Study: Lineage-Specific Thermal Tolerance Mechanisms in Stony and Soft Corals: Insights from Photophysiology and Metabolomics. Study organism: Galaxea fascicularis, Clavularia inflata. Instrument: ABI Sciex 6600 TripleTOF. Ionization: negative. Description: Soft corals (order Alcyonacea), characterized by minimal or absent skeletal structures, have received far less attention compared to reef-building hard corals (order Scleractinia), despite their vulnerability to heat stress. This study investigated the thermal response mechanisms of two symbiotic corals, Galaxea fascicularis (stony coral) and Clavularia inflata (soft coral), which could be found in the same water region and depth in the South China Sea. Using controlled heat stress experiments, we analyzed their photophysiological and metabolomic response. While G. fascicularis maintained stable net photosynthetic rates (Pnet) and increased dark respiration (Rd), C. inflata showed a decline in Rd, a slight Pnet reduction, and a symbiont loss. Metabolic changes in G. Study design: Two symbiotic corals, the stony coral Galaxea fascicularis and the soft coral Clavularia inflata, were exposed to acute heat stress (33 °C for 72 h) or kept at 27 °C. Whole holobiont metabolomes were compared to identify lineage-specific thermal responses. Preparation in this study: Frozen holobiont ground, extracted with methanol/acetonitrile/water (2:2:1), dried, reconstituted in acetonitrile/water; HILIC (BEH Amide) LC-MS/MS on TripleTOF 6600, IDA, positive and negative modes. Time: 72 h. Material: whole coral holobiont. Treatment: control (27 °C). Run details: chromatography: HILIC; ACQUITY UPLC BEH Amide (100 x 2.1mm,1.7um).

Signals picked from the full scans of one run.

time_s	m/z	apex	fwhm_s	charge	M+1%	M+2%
13	83.025	2.7e7	7	-	-	-
13	92.025	2.5e7	7	-	-	-
13	116.929	2.3e7	7	-	-	-
17	92.025	2.6e7	5	-	-	-
17	126.970	2.5e7	18	-	-	-
17	116.929	2.3e7	9	-	-	-
18	83.025	2.7e7	5	-	-	-
20	440.058	8.3e7	3	2	39	-
20	413.893	7.2e7	3	-	-	-
20	414.891	6.8e7	3	-	-	-
20	331.681	6.2e7	3	3	41	-
20	332.347	6.1e7	3	3	42	-
20	412.894	5.4e7	3	-	-	-
20	415.890	4.2e7	3	2	25	-
20	439.060	4.0e7	3	2	40	-
20	442.055	3.5e7	3	2	34	-
20	331.016	2.6e7	3	3	42	-
20	83.025	2.6e7	4	-	-	-
20	333.678	1.8e7	3	-	-	-
20	411.896	1.7e7	3	-	-	-
20	416.888	1.7e7	3	-	-	-
20	415.393	1.7e7	3	-	-	-
20	414.394	1.5e7	3	-	-	-
21	441.057	7.1e7	3	2	41	-
21	282.070	6.5e7	3	2	26	-
21	283.068	4.4e7	3	2	30	-
21	333.012	4.0e7	3	3	41	-
21	114.926	3.7e7	3	-	-	-
21	476.982	2.1e8	3	1	17	65
21	474.985	1.3e8	3	1	17	-
21	510.943	7.4e7	2	1	18	78
21	480.975	4.8e7	3	-	-	-
21	508.946	3.6e7	3	-	-	-
21	780.274	3.0e7	2	1	48	-
21	514.936	2.5e7	2	-	-	-
21	254.109	2.2e7	3	2	21	-
21	736.248	1.8e7	3	-	-	-
22	235.072	1.7e9	3	1	12	1
22	148.953	3.0e8	3	-	-	-
22	293.078	2.3e8	3	1	14	-
22	486.152	1.7e8	3	1	26	-
22	221.057	6.7e7	3	1	11	-
22	260.068	6.4e7	3	1	13	6
22	263.067	2.0e7	3	-	-	-
22	452.120	2.0e7	3	-	-	-
22	150.948	1.7e7	2	-	-	-
22	165.031	1.6e7	3	-	-	-
22	223.036	7.6e8	3	1	9	1
22	215.056	2.5e8	3	1	10	1
22	212.056	2.1e8	3	1	8	-
22	269.078	1.4e8	3	1	12	-
22	201.041	8.2e7	3	-	-	-
22	137.036	7.2e7	3	-	-	-
22	340.104	6.9e7	3	1	18	-
22	611.200	6.4e7	3	1	38	-
22	248.056	4.9e7	3	1	14	-
22	308.089	4.9e7	3	-	-	-
22	179.046	4.7e7	3	-	-	-
22	326.088	2.4e7	3	-	-	-
22	198.041	2.4e7	3	-	-	-
22	209.020	2.2e7	3	-	-	-
22	363.120	2.2e7	3	-	-	-
22	438.152	2.2e7	2	-	-	-
22	294.073	2.1e7	3	-	-	-
22	216.034	1.7e7	3	-	-	-
22	471.250	1.6e7	3	-	-	-
22	265.083	1.5e7	9	-	-	-
22	167.035	1.5e7	3	-	-	-
23	394.126	4.4e8	3	1	19	3
23	232.073	2.5e8	5	1	12	-
23	140.035	2.2e8	4	1	7	-
23	339.120	7.3e7	3	1	20	-
23	391.115	7.2e7	3	1	19	-
23	158.912	6.9e7	3	-	-	-
23	160.911	6.8e7	3	-	-	-
23	156.067	4.9e7	3	-	-	-
23	298.093	3.0e7	3	-	-	-
23	218.046	2.6e7	2	-	-	-
23	191.046	2.4e7	3	-	-	-
23	349.104	2.3e7	4	-	-	-
23	284.078	2.2e7	4	1	11	-
23	357.120	2.2e7	4	1	15	-
23	252.051	1.9e7	3	-	-	-
23	112.004	1.5e7	3	-	-	-
24	421.227	1.0e9	3	1	23	-
24	170.046	6.4e8	3	1	9	-
24	293.179	4.4e8	2	1	15	4
24	124.004	2.0e8	3	1	5	-
24	434.121	9.4e7	3	1	21	-
24	253.083	3.8e7	3	-	-	-
24	493.336	2.9e7	2	-	-	-
24	420.141	2.3e7	7	1	32	-
24	337.206	2.2e7	2	-	-	-
24	380.110	2.1e7	3	-	-	-
24	126.020	1.9e7	3	-	-	-
24	238.036	1.9e7	4	-	-	-
24	395.110	1.8e7	3	-	-	-
24	164.084	1.6e7	2	-	-	-
24	245.057	1.6e7	3	-	-	-
24	292.171	1.6e7	2	-	-	-
24	291.099	1.5e7	3	-	-	-
24	209.057	2.7e9	4	1	10	1
24	265.148	1.0e9	3	1	13	4
24	189.067	3.0e8	4	1	10	-
24	180.030	3.0e8	4	1	10	-
24	226.072	1.7e8	3	1	11	-
24	233.085	1.3e8	3	1	10	16
24	184.062	1.2e8	3	1	7	-
24	234.077	1.1e8	4	1	19	-
24	195.041	8.2e7	3	1	11	-
24	477.305	6.0e7	3	1	33	-
24	182.046	5.4e7	3	1	10	-
24	328.130	3.4e7	3	1	21	-
24	309.174	2.6e7	3	-	-	-
24	136.004	2.5e7	3	-	-	-
24	491.320	2.1e7	3	-	-	-
24	210.054	2.0e7	3	-	-	-
24	454.136	2.0e7	2	-	-	-
24	417.142	1.7e7	3	-	-	-
24	206.046	1.7e7	6	-	-	-
24	307.094	1.6e7	4	-	-	-
24	282.968	1.5e7	3	-	-	-
25	233.057	1.3e8	5	1	12	-
25	214.072	1.0e8	4	1	10	-
25	207.041	9.4e7	4	1	11	22
25	283.120	6.7e7	3	1	16	-
25	320.089	3.4e7	3	1	14	-
25	205.062	2.5e7	7	1	11	-
25	401.245	2.5e7	3	1	25	-
26	120.009	1.8e9	3	1	6	-
26	112.040	1.1e9	3	1	3	-
26	166.051	1.0e9	5	1	9	1
26	279.099	2.1e8	5	1	14	2
26	154.051	1.8e8	5	1	8	-
26	126.905	1.3e8	4	-	-	-
26	139.040	1.2e8	5	1	7	-
26	92.014	8.0e7	3	1	6	-
26	323.089	7.8e7	5	1	18	3
26	162.056	6.5e7	5	-	-	-
26	227.056	5.1e7	3	-	-	-
26	98.025	4.9e7	3	-	-	-
26	295.094	4.6e7	7	1	13	-
26	353.215	3.4e7	3	1	16	-
26	254.067	2.9e7	3	-	-	-
26	213.040	2.3e7	3	-	-	-
26	350.136	1.9e7	3	-	-	-
26	89.024	1.8e7	5	-	-	-
26	366.131	1.5e7	3	-	-	-
26	578.200	1.4e7	3	-	-	-
26	339.200	4.0e8	3	1	21	5
26	203.083	6.8e7	4	1	17	-
26	247.072	6.6e7	4	1	14	-
26	417.210	4.8e7	3	1	26	-
26	152.035	4.4e7	7	-	-	-
26	275.104	2.4e7	3	1	12	-
26	277.148	2.3e7	3	2	34	-
26	95.014	1.8e7	5	-	-	-
26	306.073	1.7e7	3	-	-	-
26	388.115	1.6e7	4	1	22	-
27	325.184	1.0e9	3	1	19	4
27	311.169	9.5e8	3	1	18	4
27	177.067	5.9e8	3	1	9	-
27	487.184	8.5e7	3	1	24	-
27	331.061	4.6e7	3	1	15	-
27	108.009	3.8e7	2	1	8	-
27	111.009	1.5e7	5	-	-	-
28	297.153	3.8e8	3	1	17	4
28	433.137	3.1e7	5	-	-	-
28	151.999	2.4e7	6	-	-	-
28	276.088	2.3e7	3	-	-	-
28	186.041	1.7e7	3	-	-	-
28	208.078	1.3e8	3	2	21	-
28	150.056	1.1e8	3	1	9	-
28	98.025	4.5e7	4	1	5	-
28	194.046	3.8e7	3	1	9	-
28	179.046	2.3e7	7	-	-	-
28	80.965	2.0e7	4	-	-	-
28	519.174	1.6e7	3	-	-	-
28	337.205	1.4e7	3	-	-	-
28	323.169	1.4e7	3	-	-	-
29	330.208	2.3e7	5	1	25	-
29	241.083	1.7e7	3	-	-	-
29	563.200	1.4e7	5	-	-	-
30	122.996	8.4e8	3	1	5	1
30	133.004	8.0e8	3	1	7	-
30	163.051	2.4e8	3	1	9	-
30	165.031	1.3e8	3	1	9	-
30	174.031	8.1e7	3	1	9	-
30	136.040	3.8e7	3	1	7	-
30	138.020	2.0e7	6	-	-	-
30	129.056	1.7e7	3	-	-	-
30	201.070	1.6e7	3	-	-	-
30	105.009	1.5e7	3	-	-	-
30	774.285	1.5e7	4	1	38	-
30	874.300	1.4e7	3	-	-	-
30	394.126	3.0e8	3	1	18	3
30	194.062	2.2e8	3	2	13	-
30	191.046	1.4e8	3	1	10	-
30	227.056	1.3e8	3	1	10	-
30	237.088	1.1e8	3	1	15	-
30	80.965	9.3e7	2	-	-	-
30	348.084	8.2e7	3	1	17	-
30	209.020	5.3e7	5	1	10	-
30	293.078	4.4e7	3	-	-	-
30	749.253	3.8e7	3	1	35	-
30	357.157	3.6e7	3	1	21	-
30	281.078	3.6e7	5	1	15	-
30	254.067	3.6e7	3	-	-	-
30	110.025	3.4e7	3	-	-	-
30	330.146	2.7e7	2	1	17	-
30	638.221	2.5e7	2	-	-	-
30	332.223	2.2e7	4	1	21	-
30	348.218	2.1e7	5	1	19	-
30	206.013	2.1e7	5	1	13	-
30	119.025	2.0e7	4	-	-	-
30	286.181	1.4e7	6	1	19	-
31	177.031	1.4e8	3	1	9	-
31	223.072	1.2e8	3	1	11	-
31	230.094	8.5e7	3	-	-	-
31	253.083	8.5e7	3	-	-	-
31	218.057	4.3e7	4	1	13	-
31	182.046	4.0e7	5	-	-	-
31	267.062	4.0e7	3	-	-	-
31	406.162	3.9e7	2	-	-	-
31	470.255	2.0e7	5	1	30	-
31	624.205	1.8e7	3	1	35	-
31	205.160	1.8e7	4	-	-	-
31	136.004	1.7e7	4	-	-	-
31	238.036	1.5e7	6	-	-	-
31	412.249	1.5e7	6	1	32	-
31	184.052	1.4e7	3	-	-	-
32	165.067	1.0e8	10	-	-	-
32	380.110	8.9e7	3	1	17	4
32	631.193	5.8e7	2	1	32	-
32	213.040	4.6e7	4	1	11	-
32	212.093	3.5e7	3	-	-	-
32	670.204	3.3e7	2	-	-	-
32	334.068	3.0e7	4	1	13	-
32	126.056	2.6e7	3	-	-	-
32	221.057	2.5e7	3	-	-	-
32	596.436	2.1e7	3	-	-	-
32	528.261	2.1e7	5	1	35	-
32	284.078	1.9e7	7	-	-	-
32	302.176	1.9e7	4	1	15	-
32	279.062	1.5e7	4	-	-	-
32	124.991	1.2e9	3	1	2	5
32	96.960	2.7e8	3	-	-	-
32	189.067	1.4e8	3	1	11	-
32	438.152	1.4e8	3	1	23	-
32	151.051	7.6e7	4	1	7	-
32	223.036	6.4e7	4	1	12	-
32	140.035	6.2e7	3	-	-	-
32	234.077	6.1e7	3	1	13	-
32	233.057	5.9e7	3	-	-	-
32	290.115	5.7e7	4	1	13	-
32	334.203	4.6e7	3	-	-	-
32	776.307	1.7e7	2	-	-	-
33	180.030	5.1e8	5	1	9	-
33	226.072	3.5e8	5	1	11	2
33	399.141	3.4e8	3	1	19	6
33	486.250	1.6e8	3	1	32	6
33	212.056	9.5e7	6	1	10	-
33	424.136	9.5e7	3	1	20	-
33	492.163	8.8e7	3	1	23	-
33	524.189	8.5e7	3	1	21	-
33	209.093	5.0e7	3	-	-	-
33	649.236	4.3e7	3	1	32	-
33	122.025	3.5e7	9	-	-	-
33	446.121	3.0e7	2	-	-	-
33	250.072	2.4e7	3	-	-	-
33	239.067	1.7e7	5	-	-	-
33	428.244	1.5e7	5	-	-	-
34	308.089	5.0e9	3	1	14	2
34	142.051	8.2e7	3	-	-	-
34	376.151	7.8e7	3	-	-	-
34	238.072	5.8e7	3	1	8	-
34	126.056	5.3e7	3	1	6	-
34	385.125	4.3e7	3	1	20	-
34	166.015	4.1e7	5	1	12	-
34	207.012	3.5e7	3	1	15	-
34	253.047	3.4e7	3	-	-	-
34	249.088	2.8e7	3	-	-	-
34	193.038	2.0e7	5	-	-	-
34	510.173	1.5e7	3	-	-	-
34	170.046	8.1e8	3	1	7	-
34	367.115	2.4e8	3	1	17	4
34	124.004	1.5e8	3	-	-	-
34	321.073	1.5e8	3	1	16	-
34	156.067	1.2e8	9	1	10	-
34	124.040	7.5e7	10	1	7	-
34	339.120	7.1e7	3	1	14	-
34	376.115	5.6e7	3	-	-	-
34	390.131	5.5e7	3	1	20	-
34	222.077	4.2e7	3	-	-	-
34	478.147	3.4e7	3	-	-	-
34	192.030	2.4e7	5	-	-	-
34	96.009	2.4e7	5	-	-	-
34	337.104	1.7e7	5	-	-	-
35	294.073	9.8e8	3	1	12	2
35	110.976	1.4e8	3	-	-	-
35	421.137	8.2e7	3	1	18	-
35	353.099	5.9e7	3	1	14	-
35	307.057	3.7e7	3	-	-	-
35	241.047	2.9e7	3	-	-	-
35	420.141	2.0e7	3	-	-	-
35	444.239	1.8e7	4	-	-	-
35	224.057	1.7e7	7	-	-	-
35	208.062	1.4e7	3	-	-	-
36	280.058	3.5e7	3	-	-	-
36	123.020	3.3e7	4	-	-	-
36	572.251	2.6e7	3	1	34	-
36	525.172	2.2e7	3	1	23	-
36	209.057	3.4e9	3	1	10	1
36	789.555	1.1e8	3	1	51	18
36	400.125	7.2e7	6	-	-	-
36	182.046	5.9e7	3	1	13	-
36	149.036	3.3e7	6	-	-	-
36	210.054	2.8e7	3	-	-	-
36	293.114	2.5e7	7	1	16	-
36	193.062	1.9e7	6	-	-	-
36	528.310	1.6e7	2	-	-	-
36	775.539	1.6e7	2	-	-	-
37	198.041	2.2e7	6	-	-	-
38	224.093	3.3e7	3	-	-	-
38	313.104	1.7e7	3	-	-	-
38	503.187	1.6e7	2	-	-	-
38	219.077	1.5e7	5	-	-	-
38	807.529	1.5e7	2	-	-	-
38	270.062	1.4e7	6	-	-	-
38	445.309	1.4e7	4	1	35	-
38	167.035	1.4e8	5	1	10	-
38	240.088	1.2e8	3	1	10	-
38	357.280	1.2e8	2	-	-	-
38	359.296	8.4e7	2	-	-	-
38	213.077	6.6e7	3	-	-	-
38	194.046	4.5e7	5	-	-	-
38	138.020	2.3e7	9	-	-	-
38	283.093	2.1e7	3	-	-	-
38	237.052	1.9e7	5	-	-	-
39	403.262	4.9e9	4	1	23	-
39	431.293	5.2e8	5	1	28	-
39	417.277	4.5e8	5	1	26	-
39	389.246	3.8e8	4	1	23	-
39	124.991	1.4e8	3	-	-	-
39	267.269	1.0e8	4	1	17	-
39	375.230	4.5e7	4	1	20	-
39	689.378	3.8e7	2	-	-	-
39	392.146	2.5e7	5	1	19	-
39	687.363	2.2e7	3	-	-	-
39	421.272	1.8e7	3	-	-	-
39	675.363	1.4e7	2	-	-	-
39	249.052	1.4e7	7	-	-	-
40	405.277	8.5e9	3	1	23	3
40	391.262	1.6e9	3	1	22	3
40	377.246	7.7e8	3	1	21	2
40	419.294	2.7e8	3	1	23	5
40	503.326	2.4e8	3	1	28	-
40	433.310	1.2e8	3	1	33	-
40	476.315	8.7e7	3	1	28	-
40	603.342	5.7e7	3	1	30	-
40	319.228	3.8e7	4	1	30	-
40	564.331	3.5e7	3	1	32	-
40	317.212	3.4e7	5	1	26	-
40	531.357	3.2e7	3	1	44	-
40	517.341	2.9e7	3	-	-	-
40	401.246	2.9e7	4	1	22	-
40	429.278	2.6e7	4	1	19	-
40	435.288	2.5e7	3	-	-	-
40	273.186	2.4e7	4	1	23	-
40	152.996	2.4e7	3	-	-	-
40	505.340	1.8e7	3	-	-	-
40	489.310	1.7e7	3	-	-	-
40	275.077	1.7e7	4	-	-	-
40	550.315	1.6e7	3	-	-	-
40	335.223	3.6e7	5	1	24	-
40	765.482	3.3e7	4	1	49	11
40	227.202	3.0e7	4	-	-	-
40	763.467	2.9e7	4	1	53	-
40	393.301	1.7e7	4	-	-	-
40	365.269	1.6e7	5	1	38	-
41	116.928	2.3e7	3	-	-	-
42	313.014	1.5e7	5	-	-	-
42	97.029	1.5e7	4	-	-	-
42	242.067	2.7e8	7	1	11	-
42	138.056	4.4e7	10	-	-	-
42	227.056	2.1e7	5	-	-	-
42	254.067	1.7e7	5	-	-	-
43	85.004	1.1e8	11	1	3	-
43	83.025	2.8e7	9	-	-	-
44	150.056	2.6e7	4	1	9	-
44	303.233	8.6e8	8	1	22	2
44	789.555	2.6e7	3	1	47	14
45	209.057	2.5e9	4	1	10	1
45	228.051	8.5e7	4	1	9	-
45	327.233	7.7e7	5	1	27	-
45	561.123	4.0e7	3	1	24	-
45	210.054	2.2e7	4	-	-	-
46	301.217	2.1e8	4	1	22	-
46	283.264	9.8e7	4	1	20	-
46	400.125	9.5e7	3	1	17	-
